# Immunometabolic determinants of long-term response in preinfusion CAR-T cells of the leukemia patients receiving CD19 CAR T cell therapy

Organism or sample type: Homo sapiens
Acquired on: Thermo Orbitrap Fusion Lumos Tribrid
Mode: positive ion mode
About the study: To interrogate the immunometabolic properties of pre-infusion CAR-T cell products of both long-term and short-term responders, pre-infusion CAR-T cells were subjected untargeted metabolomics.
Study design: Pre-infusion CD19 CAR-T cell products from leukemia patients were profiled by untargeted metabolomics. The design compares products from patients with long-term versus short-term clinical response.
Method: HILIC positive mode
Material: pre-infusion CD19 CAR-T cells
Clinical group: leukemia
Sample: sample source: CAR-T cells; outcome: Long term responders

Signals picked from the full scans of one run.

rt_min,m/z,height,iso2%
3.98,612.1825,1.1e5,-
3.98,202.2273,1.0e5,-
3.99,83.0603,7.7e5,-
4.00,101.0709,6.9e5,-
4.00,767.5777,1.8e5,-
4.01,100.0756,7.8e5,-
4.01,286.0728,2.7e5,-
4.01,410.3742,1.4e5,-
4.01,269.1075,8.9e4,-
4.02,178.2861,2.7e5,-
4.03,115.0865,8.8e5,-
4.03,118.0862,4.7e5,-
4.03,794.6055,3.7e5,-
4.03,178.2833,3.5e5,-
4.04,101.0709,6.8e5,-
4.04,85.0759,5.1e5,-
4.04,403.4260,1.1e5,-
4.05,113.1072,5.6e5,-
4.07,186.2118,8.9e4,-
4.08,124.0869,7.8e5,-
4.08,85.0760,5.0e5,-
4.09,768.5895,3.8e5,-
4.10,204.9948,4.3e5,-
4.11,113.1072,5.5e5,-
4.11,155.9741,1.0e5,-
4.12,770.6037,1.3e5,-
4.12,116.1433,1.1e5,-
4.13,158.9724,1.5e5,-
4.14,780.5532,2.6e5,-
4.16,199.9991,2.5e5,-
4.16,796.5835,1.6e5,-
4.16,745.5933,8.9e4,-
4.17,83.0603,8.0e5,-
4.17,781.5565,1.2e5,-
4.19,119.0855,8.9e4,-
4.20,122.0811,2.3e5,-
4.20,306.0053,1.4e5,-
4.20,170.1651,1.1e5,-
4.20,202.2274,1.1e5,-
4.21,228.0197,9.0e5,-
4.21,83.0603,7.5e5,-
4.21,113.1072,5.3e5,-
4.21,140.0018,4.4e5,-
4.21,165.9653,3.3e5,-
4.22,118.0862,5.2e5,-
4.22,721.5066,1.8e5,-
4.22,744.5904,1.6e5,-
4.22,138.0427,1.1e5,-
4.22,87.3996,9.6e4,-
4.22,482.4051,9.3e4,-
4.23,772.5844,2.7e5,-
4.23,775.6038,1.5e5,-
4.23,798.5992,1.3e5,-
4.24,208.9906,1.7e5,-
4.25,776.5581,1.5e5,-
4.26,206.9918,2.4e5,-
4.26,178.2863,2.0e5,-
4.26,774.5429,1.4e5,-
4.26,371.1013,1.0e5,-
4.27,113.1072,5.9e5,-
4.27,167.9641,2.5e5,-
4.28,746.6059,4.1e5,-
4.28,773.5884,1.8e5,-
4.29,163.9683,5.6e5,-
4.29,774.5998,2.9e5,-
4.30,100.0756,6.4e5,-
4.30,750.5426,6.0e5,-
4.30,184.0734,1.9e5,-
4.30,747.6095,1.9e5,-
4.30,747.5725,1.8e5,-
4.31,748.5273,3.1e5,-
4.31,719.5774,9.5e4,-
4.32,756.5533,3.4e5,-
4.32,752.5567,2.5e5,-
4.32,84.5090,2.1e5,-
4.32,84.5107,1.1e5,-
4.33,139.9878,7.1e5,-
4.33,115.0864,5.2e5,-
4.33,746.5689,5.1e5,-
4.33,85.0759,4.8e5,-
4.33,178.2831,4.5e5,-
4.33,763.5942,2.4e5,-
4.33,396.9790,1.1e5,-
4.34,724.5275,7.6e5,14
4.34,751.5463,2.5e5,-
4.34,718.5745,2.0e5,-
4.35,196.0039,2.7e5,-
4.35,730.5380,1.9e5,-
4.35,722.5105,1.3e5,-
4.35,748.5790,1.0e5,-
4.35,162.9688,9.3e4,-
4.36,735.5720,2.8e5,-
4.37,178.2831,3.4e5,-
4.38,205.0036,1.3e5,-
4.39,734.5673,7.3e5,-
4.39,115.0865,5.1e5,-
4.39,186.9931,2.0e5,-
4.40,180.9817,1.3e5,-
4.40,208.0207,9.9e4,-
4.41,790.5376,2.0e5,-
4.42,768.5525,5.2e5,-
4.42,792.5524,2.1e5,-
4.42,720.5533,1.4e5,-
4.42,352.1421,8.8e4,-
4.43,186.2115,1.1e5,-
4.43,706.5378,7.0e5,11
4.43,766.5373,4.4e5,-
4.43,794.5674,1.7e5,-
4.43,188.2283,1.4e5,-
4.43,202.0005,9.1e4,-
4.44,146.1175,5.5e5,-
4.44,154.9773,3.1e5,-
4.44,253.1446,2.8e5,-
4.44,764.5223,1.7e5,-
4.44,664.5275,1.1e5,-
4.45,118.0862,5.8e5,-
4.46,139.9878,7.1e5,-
4.46,256.2999,4.6e5,-
4.47,214.2529,5.3e5,-
4.47,740.5223,1.8e5,-
4.47,202.2053,1.8e5,-
4.48,83.0603,7.4e5,-
4.48,178.9862,3.1e5,-
4.48,114.0661,2.6e5,-
4.48,194.0052,1.0e5,-
4.48,156.9906,9.2e4,-
4.48,788.5439,9.1e4,-
4.49,186.2301,1.2e5,-
4.50,744.5530,2.6e5,-
4.50,742.5370,2.0e5,-
4.50,274.2741,2.0e5,-
4.50,184.2060,1.5e5,-
4.51,125.1073,8.5e5,-
4.51,142.1590,5.5e5,-
4.51,403.4259,4.9e5,-
4.51,200.2010,3.3e5,-
4.51,157.1335,1.5e5,-
4.51,718.5373,1.0e5,-
4.51,388.2541,9.2e4,-
4.52,113.1072,6.6e5,-
4.52,100.1120,9.8e4,-
4.53,83.0603,7.4e5,-
4.53,200.2373,3.4e5,-
4.53,716.5215,9.8e4,-
4.55,115.0865,4.2e5,-
4.57,230.2479,1.4e5,-
4.57,690.4699,1.1e5,-
4.57,432.2803,8.8e4,-
4.60,678.4698,2.8e5,-
4.60,676.4545,1.8e5,-
4.61,277.1911,3.0e5,-
4.61,239.1290,2.1e5,-
4.61,224.1758,1.6e5,-
4.61,156.1495,1.4e5,-
4.61,167.1542,9.1e4,-
4.61,139.1228,4.9e5,-
4.61,664.4555,1.8e5,-
4.61,157.1699,1.3e5,-
4.62,147.1128,3.4e5,-
4.63,83.0603,6.7e5,-
4.63,636.4233,3.8e5,-
4.65,634.4075,9.0e4,-
4.67,620.3922,1.2e5,-
4.67,118.1226,8.9e4,-
4.68,218.2114,4.7e5,-
4.68,622.4075,2.0e5,-
4.68,223.0978,1.1e5,-
4.68,178.2829,2.1e5,-
4.68,306.0053,1.7e5,-
4.69,101.0709,4.1e5,-
4.69,138.0427,1.6e5,-
4.70,706.5893,2.2e5,-
4.70,608.3918,1.3e5,-
4.71,115.0865,4.4e5,-
4.71,594.3768,3.6e5,13
4.71,159.0277,3.5e5,-
4.71,189.1234,1.4e5,-
4.71,240.2323,1.2e5,-
4.71,343.2957,1.1e5,-
4.72,400.3422,4.0e5,-
4.72,195.0989,3.3e5,-
4.72,729.5900,2.0e5,-
4.73,580.3609,3.4e5,-
4.73,717.5903,1.3e5,-
4.73,731.6044,9.5e4,-
4.74,701.5591,9.1e5,-
4.74,83.0603,7.0e5,-
4.74,101.0709,4.9e5,-
4.74,184.0734,3.7e5,-
4.74,689.5590,3.2e5,-
4.74,725.5563,2.3e5,-
4.74,78.1746,2.2e5,-
4.74,638.4394,1.2e5,-
4.74,78.1760,1.1e5,-
4.74,218.0232,8.8e4,-
4.76,675.5434,8.1e5,10
4.76,75.0997,3.8e5,-
4.76,74.0987,1.6e5,-
4.76,301.2853,1.5e5,-
4.76,152.0473,2.1e5,-
4.77,196.1808,1.6e5,-
4.77,179.0353,1.5e5,-
4.80,101.0709,4.4e5,-
4.81,142.1339,6.7e5,-
4.81,115.0865,5.1e5,-
4.81,74.0981,1.6e5,-
4.82,115.1229,3.6e5,-
4.83,131.1178,5.3e5,-
4.83,367.0940,1.7e5,-
4.83,88.1120,1.8e5,-
4.85,101.0709,4.5e5,-
4.86,422.1955,2.3e5,-
4.86,546.3538,1.2e5,-
4.86,544.3398,1.2e5,-
4.87,111.0916,5.5e5,-
4.87,115.1229,3.7e5,-
4.88,83.0603,6.1e5,-
4.88,522.3555,6.1e5,-
4.88,146.1540,3.7e5,-
4.88,466.3291,1.5e5,-
4.88,510.3556,1.1e5,-
4.88,302.1753,1.0e5,-
4.90,101.1073,2.3e5,-
4.90,520.3393,1.8e5,-
4.90,518.3217,1.2e5,-
4.91,502.2927,1.5e5,-
4.91,136.0950,1.2e5,-
4.91,210.1003,1.1e5,-
4.91,115.1229,3.8e5,-
4.91,438.2981,1.2e5,-
4.91,651.5345,1.2e5,-
4.92,625.5191,7.4e5,-
4.92,178.1227,2.1e5,-
4.92,178.2843,1.7e5,-
4.92,482.3606,1.5e5,-
4.92,653.5499,1.4e5,-
4.93,341.3050,9.2e4,-
4.94,599.5035,1.9e5,-
4.94,401.2072,9.2e4,-
4.96,131.1178,6.6e5,-
4.96,603.5345,2.6e5,-
4.96,182.1652,2.2e5,-
4.96,216.0277,2.0e5,-
4.96,395.1956,1.7e5,-
4.96,601.5189,1.7e5,-
4.96,788.5428,1.7e5,-
4.96,157.1335,1.4e5,-
4.97,111.0916,6.0e5,-
4.97,790.5579,2.5e5,-
4.97,482.3240,2.3e5,-
4.97,175.0012,1.3e5,-
4.97,236.1759,1.2e5,-
4.97,146.1652,1.2e5,-
4.97,652.4174,1.1e5,-
4.97,352.2148,1.0e5,-
4.98,210.1601,2.0e5,-
4.98,694.4650,1.1e5,-
4.98,605.5495,1.1e5,-
4.98,102.0913,1.0e5,-
4.98,762.5268,9.4e4,-
4.99,101.1073,4.6e5,-
5.00,392.2464,3.1e5,-
5.01,267.2068,1.5e5,-
5.02,129.1022,5.4e5,-
5.02,454.2929,1.6e5,-
5.02,177.1387,1.4e5,-
5.03,666.4339,4.2e5,10
5.04,324.1837,1.5e5,-
5.04,200.9683,1.1e5,-
5.05,115.0865,6.1e5,-
5.05,200.0231,2.5e5,-
5.05,184.0024,2.2e5,-
5.06,131.1178,7.1e5,-
5.06,99.0916,2.4e5,-
5.06,201.9758,1.8e5,-
5.06,196.1445,1.8e5,-
5.06,435.1794,1.7e5,-
5.06,200.0046,1.6e5,-
5.06,262.1914,1.5e5,-
5.07,128.1182,7.0e5,-
5.07,83.0603,6.9e5,-
5.07,359.1246,3.5e5,-
5.08,200.9967,9.0e5,15
5.08,144.1132,7.3e5,-
5.08,158.0124,4.1e5,-
5.08,113.0457,1.2e5,-
5.08,338.1453,9.4e4,-
5.09,247.0939,5.4e5,-
5.09,157.9746,4.1e5,-
5.09,116.1069,1.2e5,-
5.09,652.4178,1.1e5,-
5.09,186.1602,1.0e5,-
5.10,125.1073,5.4e5,-
5.10,120.0808,2.6e5,-
5.10,175.9852,1.5e5,-
5.10,159.9700,1.5e5,-
5.10,137.1073,1.4e5,-
5.10,386.1243,1.4e5,-
5.10,205.0036,1.2e5,-
5.10,278.1055,1.1e5,-
5.10,137.0589,9.2e4,-
5.11,131.1178,8.0e5,-
5.11,122.0812,5.8e5,-
5.11,137.0650,2.2e5,-
5.11,253.0204,1.7e5,-
5.11,247.1078,1.3e5,-
5.11,154.0863,1.3e5,-
5.11,310.1681,1.1e5,-
5.11,288.0876,1.1e5,-
5.11,112.0869,9.1e4,-
5.11,320.1162,8.8e4,-
5.12,165.0509,2.3e5,-
5.12,106.0862,2.3e5,-
5.12,186.9932,1.5e5,-
5.12,166.0862,1.2e5,-
5.12,100.1120,1.2e5,-
5.12,372.9790,1.0e5,-
5.12,204.0196,1.0e5,-
5.12,457.1616,1.0e5,-
5.12,506.2164,9.3e4,-
5.12,214.9835,8.8e4,-
5.13,71.0603,7.3e5,-
5.13,152.0706,4.2e5,-
5.13,241.2038,1.4e5,-
5.13,174.9568,1.3e5,-
5.13,73.0760,1.2e5,-
5.13,396.9789,1.0e5,-
5.14,337.1427,6.9e5,-
5.14,100.0869,1.8e5,-
5.14,165.1386,1.5e5,-
5.14,121.0760,1.1e5,-
5.15,182.1652,2.7e5,-
5.15,169.0971,9.3e4,-
5.16,129.1022,8.4e5,-
5.16,131.1178,6.8e5,-
5.16,87.0916,5.6e5,-
5.16,143.1179,3.0e5,-
5.16,417.1690,8.8e4,-
5.16,156.9840,2.3e5,-
5.16,197.1285,2.0e5,-
5.16,408.1799,1.8e5,-
5.16,261.0779,1.4e5,-
5.16,182.0813,1.3e5,-
5.17,98.0712,1.9e5,-
5.18,137.0457,5.8e5,-
5.18,112.0505,2.1e5,-
5.19,269.0881,9.2e4,-
5.21,236.1759,1.7e5,-
5.21,174.1601,1.0e5,-
5.22,141.1022,9.3e4,-
5.23,187.1078,1.6e5,-
5.25,129.1022,5.9e5,-
5.26,170.1287,3.0e5,-
5.26,95.0603,2.4e5,-
5.26,178.2822,1.6e5,-
5.30,83.0603,6.1e5,-
5.30,156.1131,3.3e5,-
5.30,196.1445,1.2e5,-
5.31,88.0756,2.2e5,-
5.33,131.1178,5.4e5,-
5.33,102.0913,1.1e5,-
5.35,122.0964,8.3e5,-
5.35,83.0603,6.1e5,-
5.35,95.0603,2.5e5,-
5.35,178.2854,2.4e5,-
5.35,73.0760,1.3e5,-
5.37,503.9084,1.2e5,-
5.38,114.1025,1.1e5,-
5.39,90.0913,2.5e5,-
5.40,87.0916,3.6e5,-
5.41,129.1022,5.0e5,-
5.41,117.1134,2.2e5,-
5.41,327.1414,1.2e5,-
5.42,153.0904,1.7e5,-
5.42,176.1394,9.9e4,-
5.43,131.1178,6.2e5,-
5.45,269.0881,1.0e6,-
5.45,95.0603,2.8e5,-
5.48,97.0759,2.8e5,-
5.49,129.1022,4.8e5,-
5.49,98.0712,2.2e5,-
5.49,178.2849,1.9e5,-
5.49,174.1601,9.6e4,-
5.53,101.0709,9.8e5,-
5.53,340.0472,9.3e5,-
5.53,287.0441,7.3e5,-
5.53,283.0500,7.0e5,-
5.53,552.0601,6.5e5,-
5.53,553.0586,5.6e5,-
5.53,554.0568,5.2e5,42
5.53,336.0533,4.9e5,-
5.53,707.0754,4.1e5,-
5.53,181.0376,3.8e5,-
5.53,551.0616,3.7e5,-
5.53,446.0537,3.7e5,59
5.53,499.0569,3.3e5,61
5.53,342.0443,3.2e5,-
5.53,339.0487,3.2e5,-
5.53,444.0567,3.0e5,-
5.53,497.0597,2.9e5,-
